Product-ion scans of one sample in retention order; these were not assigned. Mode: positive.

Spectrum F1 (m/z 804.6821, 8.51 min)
mz <- c(184.073, 301.144, 369.352, 375.191, 413.265, 414.269, 531.407, 621.469, 703.516, 703.560, 744.633, 745.457, 787.649, 804.678)
h <- c(76, 11, 45, 8, 373, 377, 17, 29, 10, 51, 11, 10, 10, 1000)

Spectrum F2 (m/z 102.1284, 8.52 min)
mz <- c(53.006, 57.074, 58.068, 60.048, 60.085, 61.068, 74.099, 84.086, 102.130)
h <- c(11, 16, 46, 371, 433, 9, 32, 9, 1000)

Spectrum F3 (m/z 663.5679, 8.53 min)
mz <- c(161.129, 243.210, 277.214, 278.285, 279.288, 287.279, 295.227, 296.298, 369.351, 477.447, 495.267, 551.330, 562.401, 576.411, 607.392, 627.634, 645.637, 663.563)
h <- c(29, 31, 34, 164, 123, 29, 108, 31, 522, 46, 220, 146, 57, 54, 220, 34, 807, 1000)

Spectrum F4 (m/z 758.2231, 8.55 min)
mz <- c(147.065, 184.073, 207.032, 221.085, 266.999, 281.051, 295.103, 326.967, 341.018, 355.069, 415.037, 429.089, 503.107, 741.191, 758.220)
h <- c(15, 17, 11, 31, 7, 146, 7, 12, 61, 51, 45, 82, 119, 6, 1000)

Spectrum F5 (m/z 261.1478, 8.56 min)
mz <- c(54.988, 88.114, 98.975, 99.980, 102.127, 140.000, 140.957, 141.002, 141.010, 159.000, 159.030, 160.002, 160.037, 201.014, 201.060, 201.071)
h <- c(176, 48, 1000, 372, 171, 400, 40, 40, 80, 247, 506, 428, 64, 48, 144, 48)

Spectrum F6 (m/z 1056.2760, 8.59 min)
mz <- c(223.062, 266.998, 281.052, 297.083, 341.018, 355.070, 371.102, 415.036, 429.089, 445.121, 503.108, 519.139, 1056.276)
h <- c(6, 12, 28, 12, 38, 122, 167, 7, 74, 116, 16, 25, 1000)

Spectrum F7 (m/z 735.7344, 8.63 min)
mz <- c(88.113, 264.268, 282.279, 339.293, 418.329, 419.343, 588.613, 600.606, 618.615, 630.613, 636.629, 648.624, 718.547, 735.733)
h <- c(79, 157, 37, 30, 22, 30, 22, 80, 1000, 49, 276, 25, 45, 646)

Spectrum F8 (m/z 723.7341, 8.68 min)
mz <- c(88.114, 161.131, 250.254, 264.268, 282.280, 319.227, 369.351, 370.354, 600.606, 618.617, 624.628, 636.629, 688.575, 706.585, 723.732)
h <- c(374, 8, 8, 25, 10, 9, 150, 193, 12, 213, 13, 88, 17, 17, 1000)

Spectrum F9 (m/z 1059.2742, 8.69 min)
mz <- c(266.996, 281.054, 341.012, 355.071, 356.074, 371.110, 372.109, 373.102, 429.085, 430.091, 431.088, 432.089, 445.117, 446.113, 446.137, 447.121, 522.135, 1059.270)
h <- c(18, 41, 29, 106, 41, 39, 23, 38, 39, 59, 36, 52, 24, 16, 20, 16, 17, 1000)

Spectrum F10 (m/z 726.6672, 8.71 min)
mz <- c(88.112, 310.310, 357.203, 358.206, 369.350, 370.358, 371.351, 371.365, 414.270, 495.436, 523.465, 621.640, 658.606, 668.596, 668.633, 685.426, 685.567, 709.512)
h <- c(1000, 135, 432, 216, 355, 199, 93, 157, 96, 78, 275, 59, 60, 84, 46, 62, 77, 47)

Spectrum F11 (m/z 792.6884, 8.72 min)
mz <- c(88.113, 308.294, 369.352, 607.569, 732.574, 792.683)
h <- c(163, 7, 8, 20, 9, 1000)

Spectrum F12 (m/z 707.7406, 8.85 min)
mz <- c(59.063, 88.114, 268.301, 369.342, 523.477, 524.473, 608.627, 608.653, 620.627, 632.643, 667.226, 672.582, 672.613, 672.679, 688.527, 690.602, 690.719, 707.738)
h <- c(34, 173, 31, 40, 43, 174, 149, 50, 38, 54, 97, 94, 41, 46, 33, 109, 917, 1000)

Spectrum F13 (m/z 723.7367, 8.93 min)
mz <- c(74.098, 88.113, 264.268, 282.279, 355.185, 369.350, 370.356, 607.385, 608.564, 614.627, 632.630, 650.647, 663.454, 706.506, 706.554, 706.608, 706.634, 723.740)
h <- c(63, 90, 52, 19, 20, 89, 120, 24, 27, 15, 236, 89, 92, 50, 19, 18, 15, 1000)

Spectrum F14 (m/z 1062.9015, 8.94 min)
mz <- c(184.074, 308.294, 310.309, 413.266, 640.573, 672.625, 1003.742, 1045.786, 1045.829, 1062.889)
h <- c(42, 73, 44, 116, 48, 1000, 23, 20, 148, 696)

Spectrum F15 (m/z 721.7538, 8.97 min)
mz <- c(88.114, 266.286, 317.211, 335.221, 336.227, 369.351, 370.354, 397.275, 451.219, 580.539, 616.638, 634.648, 686.563, 686.607, 704.570, 721.753)
h <- c(282, 6, 6, 10, 7, 75, 98, 16, 15, 16, 18, 114, 7, 15, 21, 1000)

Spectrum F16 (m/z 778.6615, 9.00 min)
mz <- c(100.112, 102.129, 209.011, 221.049, 237.044, 461.291, 473.331, 489.324, 491.340, 547.476, 617.174, 710.390, 713.573, 725.612, 743.620, 760.640, 761.631, 778.661)
h <- c(16, 16, 18, 107, 33, 33, 167, 21, 26, 31, 38, 56, 21, 67, 616, 19, 108, 1000)

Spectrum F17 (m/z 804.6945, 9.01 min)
mz <- c(88.113, 102.130, 413.265, 414.269, 493.428, 545.457, 547.472, 573.492, 575.505, 601.518, 621.482, 744.456, 744.495, 744.638, 745.460, 769.784, 787.646, 804.684)
h <- c(61, 35, 883, 784, 136, 28, 37, 33, 139, 83, 46, 19, 19, 23, 24, 26, 44, 1000)

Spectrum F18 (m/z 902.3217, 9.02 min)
mz <- c(88.113, 184.072, 275.203, 293.207, 575.505, 587.461, 603.471, 605.477, 611.473, 629.475, 631.491, 674.638, 771.619, 867.700, 867.733, 885.706, 885.735, 902.322)
h <- c(235, 68, 89, 64, 819, 109, 61, 542, 122, 608, 109, 163, 139, 406, 158, 267, 72, 1000)

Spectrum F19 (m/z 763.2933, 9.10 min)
mz <- c(616.178, 646.648, 703.286, 763.304)
h <- c(1000, 26, 41, 113)

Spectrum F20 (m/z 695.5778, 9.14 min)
mz <- c(327.240, 369.353, 579.535, 580.537, 695.574)
h <- c(27, 142, 20, 1000, 751)

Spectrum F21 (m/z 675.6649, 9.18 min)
mz <- c(360.352, 640.627, 658.639, 675.664)
h <- c(385, 1000, 49, 123)

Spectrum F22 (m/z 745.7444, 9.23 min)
mz <- c(88.076, 88.113, 745.741)
h <- c(16, 665, 1000)

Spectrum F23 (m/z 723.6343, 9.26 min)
mz <- c(59.063, 88.114, 369.354, 424.376, 449.373, 495.259, 607.363, 608.570, 618.639, 618.669, 636.667, 660.662, 663.461, 688.638, 703.614, 721.311, 723.637)
h <- c(94, 131, 7, 9, 7, 6, 7, 7, 6, 5, 53, 15, 17, 14, 5, 7, 1000)

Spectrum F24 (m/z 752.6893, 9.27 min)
mz <- c(88.114, 392.305, 611.528, 711.398, 735.515, 750.261, 752.689)
h <- c(234, 10, 7, 13, 12, 8, 1000)

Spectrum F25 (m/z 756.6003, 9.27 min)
mz <- c(184.069, 184.076, 337.239, 355.248, 366.138, 397.296, 687.565, 688.584, 696.587, 754.176, 756.606)
h <- c(5, 5, 115, 8, 9, 12, 5, 5, 226, 17, 1000)

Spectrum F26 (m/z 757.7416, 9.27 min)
mz <- c(83.084, 100.113, 184.072, 337.221, 337.244, 338.251, 642.581, 697.588, 697.612, 757.739)
h <- c(11, 187, 14, 5, 21, 42, 9, 64, 27, 1000)

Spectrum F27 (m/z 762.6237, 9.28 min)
mz <- c(261.222, 463.376, 465.393, 467.408, 489.391, 491.410, 493.426, 517.424, 519.438, 545.455, 547.472, 573.483, 575.503, 579.528, 601.518, 680.620, 727.625, 745.629)
h <- c(37, 597, 1000, 261, 200, 395, 75, 335, 165, 415, 221, 341, 226, 34, 554, 466, 60, 231)

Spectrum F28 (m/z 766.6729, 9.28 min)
mz <- c(88.114, 102.129, 579.518, 581.524, 661.661, 661.683, 679.687, 681.603, 681.629, 704.596, 731.612, 749.605, 749.640, 764.216, 766.671)
h <- c(130, 43, 6, 5, 8, 6, 13, 30, 103, 16, 10, 8, 11, 13, 1000)

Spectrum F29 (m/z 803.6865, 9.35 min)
mz <- c(413.266, 743.450, 803.686)
h <- c(1000, 35, 269)

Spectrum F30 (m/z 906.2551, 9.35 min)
mz <- c(207.033, 221.085, 267.000, 281.051, 295.101, 341.019, 355.070, 369.119, 400.981, 415.036, 429.088, 503.108, 889.221, 889.250, 906.258)
h <- c(9, 27, 6, 31, 13, 41, 101, 5, 5, 9, 165, 13, 5, 5, 1000)

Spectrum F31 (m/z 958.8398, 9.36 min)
mz <- c(88.113, 605.545, 613.484, 623.504, 647.504, 649.510, 851.534, 923.761, 941.725, 955.783, 958.838)
h <- c(66, 18, 14, 25, 116, 9, 5, 5, 36, 5, 1000)

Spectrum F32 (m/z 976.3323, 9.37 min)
mz <- c(88.113, 429.373, 643.498, 743.433, 823.625, 872.611, 891.551, 893.764, 894.742, 911.477, 916.454, 916.510, 916.636, 923.543, 941.496, 941.516, 959.533, 976.340)
h <- c(270, 16, 26, 21, 15, 15, 23, 121, 82, 41, 39, 140, 24, 32, 16, 32, 24, 1000)

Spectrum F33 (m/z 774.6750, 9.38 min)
mz <- c(88.113, 111.093, 184.073, 477.375, 479.411, 487.386, 492.487, 501.395, 518.484, 520.531, 521.456, 573.485, 591.525, 689.575, 756.560, 756.714, 756.741, 774.672)
h <- c(100, 8, 15, 6, 6, 5, 9, 7, 11, 6, 6, 19, 10, 20, 8, 21, 5, 1000)

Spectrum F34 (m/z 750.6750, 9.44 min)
mz <- c(88.113, 451.380, 453.392, 463.385, 477.394, 479.406, 493.425, 505.425, 521.455, 535.471, 549.484, 561.494, 563.498, 577.518, 591.542, 715.598, 733.619, 750.673)
h <- c(174, 15, 9, 5, 26, 18, 10, 13, 11, 6, 93, 6, 8, 9, 6, 6, 7, 1000)

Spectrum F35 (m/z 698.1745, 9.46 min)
mz <- c(498.159, 521.137, 535.150, 594.167, 638.157, 656.177, 698.180)
h <- c(32, 117, 23, 201, 1000, 118, 610)

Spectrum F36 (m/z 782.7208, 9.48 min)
mz <- c(88.113, 184.074, 477.331, 523.470, 551.499, 551.521, 579.535, 599.499, 723.487, 747.627, 747.648, 765.625, 765.649, 780.110, 780.236, 782.714)
h <- c(200, 355, 21, 31, 133, 46, 83, 54, 58, 65, 20, 18, 29, 18, 21, 1000)

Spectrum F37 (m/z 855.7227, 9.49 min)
mz <- c(59.064, 369.368, 467.367, 557.475, 597.477, 599.493, 599.542, 600.487, 768.571, 770.630, 795.540, 795.606, 819.653, 820.668, 838.656, 838.701, 838.795, 855.712)
h <- c(31, 8, 6, 6, 6, 14, 13, 8, 14, 124, 7, 41, 7, 11, 24, 27, 11, 1000)

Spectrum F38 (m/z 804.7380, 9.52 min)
mz <- c(281.053, 355.068, 371.103, 372.110, 413.267, 414.270, 506.424, 507.432, 508.441, 549.478, 577.518, 612.894, 621.472, 744.616, 745.493, 786.681, 786.759, 787.653)
h <- c(130, 196, 180, 57, 1000, 837, 65, 137, 94, 62, 273, 64, 57, 110, 77, 90, 168, 184)

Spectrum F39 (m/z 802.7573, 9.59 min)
mz <- c(264.268, 481.429, 502.496, 503.407, 505.426, 520.508, 522.522, 529.422, 545.459, 547.477, 561.480, 573.486, 578.525, 579.527, 601.515, 784.750, 785.664, 802.765)
h <- c(153, 71, 167, 137, 146, 54, 53, 67, 96, 47, 53, 84, 126, 150, 469, 1000, 69, 409)

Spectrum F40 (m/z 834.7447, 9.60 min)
mz <- c(88.114, 523.472, 547.472, 549.487, 551.503, 561.450, 575.504, 577.520, 589.481, 603.537, 817.689)
h <- c(43, 1000, 24, 59, 53, 37, 58, 127, 25, 41, 170)

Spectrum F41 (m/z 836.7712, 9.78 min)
mz <- c(88.113, 523.471, 532.741, 549.487, 551.501, 563.466, 575.498, 577.518, 605.552, 819.695, 819.722, 836.762)
h <- c(264, 12, 6, 87, 22, 13, 10, 215, 17, 10, 6, 1000)

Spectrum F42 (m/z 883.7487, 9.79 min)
mz <- c(59.063, 563.495, 587.512, 597.480, 603.493, 798.669, 866.706, 873.698, 883.745)
h <- c(34, 7, 7, 11, 7, 114, 10, 23, 1000)

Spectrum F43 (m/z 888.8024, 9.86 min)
mz <- c(88.113, 573.485, 575.503, 577.519, 589.481, 591.499, 601.518, 603.533, 871.732, 888.794)
h <- c(364, 14, 87, 23, 19, 8, 255, 95, 34, 1000)

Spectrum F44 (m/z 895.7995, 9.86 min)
mz <- c(261.221, 263.238, 337.274, 338.277, 573.490, 574.490, 595.472, 596.476, 597.488, 598.491, 599.503, 600.506, 601.519, 602.521, 624.505, 860.718, 878.730, 892.895)
h <- c(69, 33, 71, 48, 45, 85, 137, 242, 521, 945, 529, 969, 97, 194, 61, 123, 1000, 42)

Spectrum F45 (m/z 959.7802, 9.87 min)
mz <- c(59.063, 88.113, 521.452, 823.684, 825.686, 839.581, 839.655, 871.890, 874.697, 877.719, 899.662, 899.716, 899.770, 900.666, 901.674, 901.721, 942.850, 956.553)
h <- c(121, 139, 26, 42, 36, 24, 30, 25, 1000, 25, 727, 194, 31, 127, 44, 166, 38, 26)

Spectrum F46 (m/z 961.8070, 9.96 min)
mz <- c(59.063, 876.712, 926.801, 944.814, 961.795)
h <- c(27, 390, 9, 15, 1000)

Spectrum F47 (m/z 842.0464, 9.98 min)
mz <- c(88.114, 89.117, 102.128, 552.526, 554.506, 582.515, 823.796)
h <- c(1000, 134, 576, 112, 224, 115, 818)

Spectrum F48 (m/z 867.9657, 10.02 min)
mz <- c(88.113, 89.116, 90.120, 116.143, 551.498, 563.790, 564.792, 565.800, 577.512, 578.514, 579.522, 580.532, 596.847, 606.544, 611.878, 612.873, 613.902, 799.684)
h <- c(1000, 320, 69, 130, 156, 418, 328, 171, 149, 234, 389, 386, 50, 51, 267, 272, 85, 292)

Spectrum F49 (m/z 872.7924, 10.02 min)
mz <- c(261.221, 262.225, 572.474, 573.484, 574.491, 575.497, 576.506, 577.509, 597.487, 598.490, 599.495, 600.508, 601.510, 602.520, 603.524, 837.722, 855.732, 869.968)
h <- c(77, 67, 116, 311, 547, 871, 789, 820, 156, 580, 740, 160, 239, 43, 57, 161, 1000, 55)

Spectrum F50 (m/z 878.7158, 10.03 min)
mz <- c(102.129, 575.501, 576.504, 577.517, 598.494, 599.495, 600.493, 878.718)
h <- c(122, 7, 5, 5, 5, 7, 8, 1000)

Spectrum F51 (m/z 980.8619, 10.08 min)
mz <- c(60.083, 88.115, 100.112, 102.128, 291.225, 430.383, 587.508, 655.501, 945.774, 945.823, 963.736, 963.883, 980.860)
h <- c(7, 5, 6, 205, 6, 14, 6, 6, 6, 11, 132, 6, 1000)

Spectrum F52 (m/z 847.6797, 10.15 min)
mz <- c(263.238, 547.473, 548.476, 549.487, 550.490, 551.504, 552.510, 573.488, 574.491, 575.503, 576.506, 577.520, 578.524, 601.520, 602.523, 604.539, 812.721, 830.732)
h <- c(60, 420, 649, 749, 1000, 80, 138, 671, 995, 568, 884, 63, 134, 311, 684, 67, 94, 435)

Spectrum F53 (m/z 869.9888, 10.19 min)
mz <- c(181.082, 184.074, 266.276, 548.488, 549.501, 563.488, 573.492, 588.603, 598.587, 782.566, 782.594, 852.700, 852.804)
h <- c(160, 647, 389, 139, 279, 566, 571, 723, 292, 1000, 500, 435, 174)

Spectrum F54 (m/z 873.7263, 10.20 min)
mz <- c(261.222, 263.237, 264.241, 313.274, 337.274, 573.487, 574.489, 575.500, 576.503, 577.518, 578.520, 599.501, 600.504, 601.519, 602.519, 838.734, 856.742, 870.982)
h <- c(65, 84, 40, 54, 36, 336, 485, 762, 972, 524, 397, 643, 872, 226, 361, 159, 1000, 58)

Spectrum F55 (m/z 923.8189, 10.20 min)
mz <- c(339.290, 575.502, 576.506, 577.519, 578.521, 600.505, 601.518, 602.523, 603.534, 604.536, 622.488, 623.501, 624.505, 625.518, 626.522, 649.511, 650.521, 906.760)
h <- c(113, 314, 634, 87, 143, 88, 572, 1000, 339, 613, 88, 256, 545, 156, 432, 110, 234, 832)

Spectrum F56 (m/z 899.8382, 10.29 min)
mz <- c(339.290, 575.503, 576.506, 577.518, 578.521, 597.486, 598.490, 599.503, 600.506, 601.519, 602.521, 603.534, 604.537, 625.519, 626.522, 628.538, 864.750, 882.762)
h <- c(103, 238, 411, 380, 651, 103, 205, 478, 852, 438, 797, 368, 698, 245, 566, 92, 155, 1000)

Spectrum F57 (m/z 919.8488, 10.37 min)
mz <- c(88.114, 89.117, 612.885, 613.891, 614.895, 615.899, 919.851)
h <- c(252, 27, 29, 503, 1000, 98, 920)

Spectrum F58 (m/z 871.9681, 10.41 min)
mz <- c(429.094, 550.493, 572.478, 572.575, 573.488, 574.493, 576.513, 597.478, 598.490, 599.489, 600.509, 600.611, 770.629, 784.554, 784.598, 854.684, 854.744, 854.837)
h <- c(424, 480, 563, 980, 926, 1000, 492, 334, 650, 520, 967, 446, 569, 425, 638, 599, 665, 554)

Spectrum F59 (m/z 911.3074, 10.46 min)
mz <- c(563.518, 594.261, 604.532, 605.830, 606.847, 607.849, 608.855, 609.869, 610.878, 611.862, 611.890, 612.874, 612.898, 613.893, 625.512, 892.807, 906.763, 911.304)
h <- c(17, 24, 9, 12, 139, 151, 171, 85, 89, 41, 45, 15, 11, 23, 12, 11, 182, 1000)

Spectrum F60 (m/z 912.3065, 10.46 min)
mz <- c(269.227, 287.236, 327.288, 565.524, 591.536, 607.854, 608.859, 609.868, 610.874, 611.877, 612.888, 613.518, 615.534, 617.559, 625.513, 894.864, 895.772, 912.309)
h <- c(22, 34, 27, 22, 375, 129, 149, 133, 82, 74, 43, 92, 45, 23, 79, 80, 101, 1000)

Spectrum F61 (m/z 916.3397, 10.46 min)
mz <- c(610.873, 611.878, 612.884, 613.890, 614.896, 617.557, 618.559, 635.653, 897.873, 916.338)
h <- c(38, 368, 355, 135, 13, 8, 13, 8, 11, 1000)

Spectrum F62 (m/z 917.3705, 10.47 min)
mz <- c(611.882, 612.884, 613.888, 614.889)
h <- c(86, 1000, 549, 48)

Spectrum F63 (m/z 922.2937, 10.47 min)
mz <- c(88.114, 102.129, 575.502, 577.518, 613.896, 616.910, 623.491, 623.522, 625.525, 634.864, 922.299)
h <- c(11, 10, 14, 30, 16, 21, 8, 17, 25, 11, 1000)

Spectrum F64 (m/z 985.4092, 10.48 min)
mz <- c(88.112, 102.129, 103.130, 552.507, 589.517, 601.520, 603.543, 628.532, 968.702, 968.729, 968.776, 985.411)
h <- c(107, 473, 68, 52, 11, 27, 44, 17, 14, 14, 21, 1000)

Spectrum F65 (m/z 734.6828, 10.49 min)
mz <- c(88.078, 88.113, 184.071, 369.363, 609.267, 674.574, 717.604, 717.762, 717.774, 734.679)
h <- c(20, 583, 52, 60, 82, 27, 28, 28, 37, 1000)

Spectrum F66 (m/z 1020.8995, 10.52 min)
mz <- c(88.114, 551.509, 552.526, 577.509, 578.515, 704.490, 841.842, 850.780, 855.744, 856.745, 856.769, 960.732, 1003.717, 1003.772, 1003.819, 1003.913, 1017.435, 1020.891)
h <- c(101, 27, 24, 73, 88, 14, 15, 22, 35, 59, 16, 36, 324, 14, 18, 27, 12, 1000)

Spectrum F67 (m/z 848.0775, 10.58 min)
mz <- c(88.116, 547.460, 547.488, 547.518, 548.509, 548.527, 548.565, 549.488, 576.514, 577.513, 602.537, 830.829)
h <- c(45, 333, 444, 222, 333, 333, 555, 1000, 512, 684, 465, 820)

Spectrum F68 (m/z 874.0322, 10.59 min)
mz <- c(264.261, 573.491, 574.492, 574.589, 575.497, 576.506, 576.592, 576.609, 577.523, 578.542, 594.626, 599.501, 600.507, 602.525, 786.561, 856.746, 856.842, 856.882)
h <- c(77, 135, 204, 135, 693, 1000, 83, 226, 238, 149, 107, 323, 747, 149, 85, 584, 378, 85)

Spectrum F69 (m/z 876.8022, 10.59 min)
mz <- c(239.237, 263.237, 265.252, 313.273, 339.289, 575.499, 577.514, 578.523, 579.090, 579.528, 603.530, 605.540, 859.771, 873.999, 876.795)
h <- c(30, 24, 69, 33, 35, 418, 1000, 23, 42, 391, 917, 130, 172, 51, 672)

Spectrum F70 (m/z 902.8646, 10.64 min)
mz <- c(263.236, 265.252, 339.290, 341.305, 575.502, 577.518, 579.533, 601.516, 603.531, 605.547, 629.549, 867.779, 885.788, 899.927)
h <- c(36, 30, 38, 23, 51, 113, 37, 758, 1000, 682, 158, 36, 225, 33)

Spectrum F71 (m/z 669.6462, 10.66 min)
mz <- c(147.117, 162.136, 369.352, 370.355, 371.359, 372.362)
h <- c(21, 21, 235, 792, 1000, 469)

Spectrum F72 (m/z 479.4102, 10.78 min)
mz <- c(88.114, 89.117)
h <- c(1000, 243)

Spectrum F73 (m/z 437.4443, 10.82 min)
mz <- c(88.114, 102.126, 149.018, 350.211, 350.346, 354.191, 437.439)
h <- c(1000, 93, 34, 291, 142, 52, 772)

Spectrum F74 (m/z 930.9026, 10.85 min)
mz <- c(263.237, 575.501, 577.518, 601.519, 603.534, 605.548, 607.566, 629.549, 631.565, 633.580, 657.581, 659.597, 895.810, 913.818, 927.870)
h <- c(25, 73, 29, 651, 387, 196, 49, 412, 1000, 735, 115, 31, 30, 198, 29)

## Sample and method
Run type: pooled QC
Method: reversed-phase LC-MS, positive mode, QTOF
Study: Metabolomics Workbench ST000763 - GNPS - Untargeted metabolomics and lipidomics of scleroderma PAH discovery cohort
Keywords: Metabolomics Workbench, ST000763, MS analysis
